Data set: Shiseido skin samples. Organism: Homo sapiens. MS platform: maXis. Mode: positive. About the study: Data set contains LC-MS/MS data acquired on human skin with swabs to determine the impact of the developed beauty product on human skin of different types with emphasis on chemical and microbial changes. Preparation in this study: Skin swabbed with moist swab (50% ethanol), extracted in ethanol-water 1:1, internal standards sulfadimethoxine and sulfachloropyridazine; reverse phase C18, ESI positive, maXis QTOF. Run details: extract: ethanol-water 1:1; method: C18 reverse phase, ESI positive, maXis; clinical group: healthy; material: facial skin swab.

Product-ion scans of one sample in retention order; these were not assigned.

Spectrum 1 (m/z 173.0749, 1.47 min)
87.0399:9 106.9619:12 124.9768:5 133.9828:12 144.9957:12 163.9604:13 173.0776:100

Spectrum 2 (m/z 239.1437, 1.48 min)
89.0609:13 90.0449:2 90.0637:6 131.0670:5 131.0953:7 133.0853:41 133.1358:7 134.0900:4 149.0128:4 152.0973:5 152.9894:5 177.0871:3 177.1110:6 195.1185:14 196.1244:4 196.9192:4 198.9606:4 219.9332:5 223.1118:10 239.1476:100

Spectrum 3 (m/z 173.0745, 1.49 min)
126.0522:7 133.9806:14 142.9858:12 150.0089:6 162.0069:3 173.0771:100

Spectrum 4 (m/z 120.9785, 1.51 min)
84.9587:100 84.9847:7 102.9686:40 120.9802:36

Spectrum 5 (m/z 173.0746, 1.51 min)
110.1054:8 114.0882:13 132.0459:11 133.9801:18 154.0438:7 173.0774:100

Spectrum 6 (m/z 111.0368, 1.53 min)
99.8863:9 100.0304:18 100.9092:32 102.0261:100

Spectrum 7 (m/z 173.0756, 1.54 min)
115.9671:15 130.0379:18 133.9798:15 142.9803:15 173.0774:100

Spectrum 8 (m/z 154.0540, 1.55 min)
100.9886:5 112.0283:8 114.9854:8 118.9984:5 124.9965:7 135.9471:2 136.0396:3 136.1679:3 136.9502:5 145.1060:2 154.0538:100

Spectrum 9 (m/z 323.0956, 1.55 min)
101.0577:14 145.0156:14 163.0308:11 189.0376:4 228.8817:11 233.0768:16 249.0591:16 251.0876:10 252.0794:16 259.0856:9 260.8743:15 276.9279:4 277.0956:100 277.2837:7 278.0954:11 294.9975:15 295.1053:32 295.1374:13 296.1081:26 298.9000:11 308.9091:14 321.2523:16

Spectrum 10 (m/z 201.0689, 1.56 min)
161.9672:8 181.9869:11 183.9754:8 184.9677:21 196.9935:12 201.0698:100

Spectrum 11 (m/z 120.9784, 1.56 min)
84.9578:100 100.0246:20 102.0111:20 102.9703:100 110.0191:25 120.9821:31

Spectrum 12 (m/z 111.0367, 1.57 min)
79.0152:54 82.0214:87 87.0016:19 97.0269:100 105.0098:9

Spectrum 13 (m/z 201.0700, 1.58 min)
156.9692:7 175.0229:2 178.9843:18 182.9799:15 183.1362:15 183.9780:20 194.9922:16 195.8609:9 201.0724:100

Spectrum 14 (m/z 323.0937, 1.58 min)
189.0383:13 197.9641:16 208.0615:11 233.0662:25 234.2589:2 235.0729:9 238.8836:8 246.8759:17 251.0791:9 260.9638:13 263.8898:16 277.0989:100 278.1056:18 287.1983:13 296.1054:11 305.9742:8

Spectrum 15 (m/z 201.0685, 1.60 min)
139.9616:30 141.9026:47 154.9644:47 159.9640:36 179.0056:31 181.9802:33 182.9745:48 184.9684:100 194.9916:16

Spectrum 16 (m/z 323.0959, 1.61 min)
207.0566:27 233.0657:29 249.0742:11 251.0770:11 252.0956:16 270.8648:5 277.0946:100 277.1883:5 278.0914:9 278.1118:19 282.1158:11 293.9187:11 295.0786:13 296.1112:10 296.2635:2 321.1321:14

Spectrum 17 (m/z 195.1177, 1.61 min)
89.0578:69 158.9715:15 176.9821:52 177.0441:7 177.9826:47 178.0823:20 179.0944:31 195.1189:100

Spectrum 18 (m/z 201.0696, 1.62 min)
165.9705:9 176.9845:9 182.9828:6 183.9876:15 201.0727:100

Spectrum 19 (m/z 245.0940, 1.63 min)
139.0521:21 193.1610:49 201.0080:90 217.0670:100 222.9319:27 223.1036:39 223.9242:17 226.1733:29

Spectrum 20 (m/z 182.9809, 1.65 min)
74.9676:13 97.9686:11 131.9731:34 133.9807:19 139.0863:21 141.9596:19 142.9466:11 146.9368:19 159.9678:100 160.9596:9 161.9719:13 177.9780:59

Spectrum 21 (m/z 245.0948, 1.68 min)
134.9392:25 243.1236:24 245.0970:100

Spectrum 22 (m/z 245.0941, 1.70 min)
154.9761:64 185.0449:100 209.0685:92 227.1490:56

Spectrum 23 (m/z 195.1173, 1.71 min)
89.0548:14 101.0622:20 107.0690:13 116.9711:12 129.9789:10 139.0379:15 144.9997:13 151.0948:11 157.9545:11 158.9699:12 172.9666:14 176.9433:10 176.9757:100 177.0765:12 177.9772:17 187.1476:11 195.1201:51

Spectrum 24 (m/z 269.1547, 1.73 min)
123.0778:27 145.0860:58 151.1016:5 172.1194:23 174.9819:20 195.9066:31 213.9322:11 227.0075:44 234.9465:56 239.1478:5 247.0866:24 250.9371:32 252.9634:16 269.1575:100

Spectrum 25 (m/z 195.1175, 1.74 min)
107.0447:21 133.0851:23 140.9553:7 147.9965:28 158.9708:28 175.9697:54 176.9823:100 195.1182:52

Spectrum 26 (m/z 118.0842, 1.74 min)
87.0433:18 98.9842:15 116.5034:30 118.0870:100

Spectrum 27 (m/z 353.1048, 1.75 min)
175.0211:12 234.9468:17 254.8853:7 263.0756:8 289.0902:7 306.8753:6 307.1071:100 307.7726:5 308.9198:9 309.1107:13 315.8755:9 353.1068:5

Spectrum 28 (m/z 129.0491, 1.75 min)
110.0613:31 126.0539:28 129.0523:100

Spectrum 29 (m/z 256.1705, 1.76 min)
89.0586:8 111.1156:1 133.0864:11 151.0974:3 177.1099:5 188.9073:2 195.1213:3 196.1261:1 202.9978:2 221.1333:1 236.9443:2 239.1478:100 240.1507:12 241.1532:2 256.1703:2

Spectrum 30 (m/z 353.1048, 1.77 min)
176.0335:8 183.1111:2 189.0394:14 204.0517:10 219.0521:20 235.0477:9 237.0764:15 239.1595:11 246.8514:11 263.0800:29 274.9612:6 282.0895:11 282.2321:3 290.8983:8 294.2090:8 307.1076:100 308.0950:17 309.0828:22 309.1116:13 309.9007:13 314.8842:13 325.2005:14 326.1045:17 334.8261:13 351.2068:13

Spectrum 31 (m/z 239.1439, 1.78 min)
89.0590:18 133.0847:48 151.0948:5 177.1121:15 195.1225:7 199.0023:1 239.1466:100

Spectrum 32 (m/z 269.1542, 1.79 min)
145.0853:44 146.0895:13 163.1147:25 163.9926:14 177.1945:5 216.9452:20 221.9253:19 229.1081:23 234.9520:58 238.0262:20 239.1474:34 250.9402:20 252.1523:30 269.1581:100

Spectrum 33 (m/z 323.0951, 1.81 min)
101.0094:6 145.0136:4 189.0422:11 190.0484:7 191.0448:5 207.0586:7 231.0507:5 232.9831:1 233.0697:25 233.0938:7 233.7403:2 233.8636:2 234.9944:1 242.9197:7 251.0782:42 259.0803:6 276.9168:3 277.0941:100 278.0916:10 278.1170:4 278.6952:1 279.0864:4 295.1079:19 296.1197:5 323.0967:32

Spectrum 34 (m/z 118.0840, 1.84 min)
99.0042:16 118.0854:100

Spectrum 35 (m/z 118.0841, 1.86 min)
101.0565:18 115.2236:22 118.0837:100

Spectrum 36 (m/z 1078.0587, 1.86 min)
157.0825:100 158.0888:20 159.0674:6 433.9343:4 565.0314:11 663.7352:11 822.6616:7 829.3381:2 835.0876:7 878.2166:14 906.3929:14 922.0122:8 943.9868:9 944.9877:6 945.0894:2 1015.5956:5 1020.2345:6 1037.5636:9

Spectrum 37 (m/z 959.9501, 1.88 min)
127.0513:36 277.0006:16 306.3365:17 600.7612:45 628.7511:73 703.8224:35 731.1056:46 733.4960:10 736.3187:48 785.6592:100 789.9785:65 795.2005:15 800.5983:53 835.6566:75 925.6052:46 948.5733:26 957.9693:35 958.0065:41

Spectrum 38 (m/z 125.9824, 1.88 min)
97.0122:84 99.0005:87 116.8576:18 120.9807:100

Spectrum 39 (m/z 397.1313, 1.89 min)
133.1004:12 179.0920:9 201.0561:9 207.0561:9 307.1055:11 308.1104:11 334.9167:8 338.1090:10 339.2653:9 347.9008:15 351.1300:100 352.1320:29 353.1145:9 353.1570:6 355.0954:8 358.8981:8 365.1990:6 368.4544:8 374.3423:3 379.2238:12 387.0260:2 395.1761:7

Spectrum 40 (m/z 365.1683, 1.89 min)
126.0513:11 173.1563:6 197.0471:14 272.7742:2 286.0366:7 294.8961:2 295.8759:9 305.1765:8 307.2577:7 319.0979:13 330.3694:8 365.1732:100
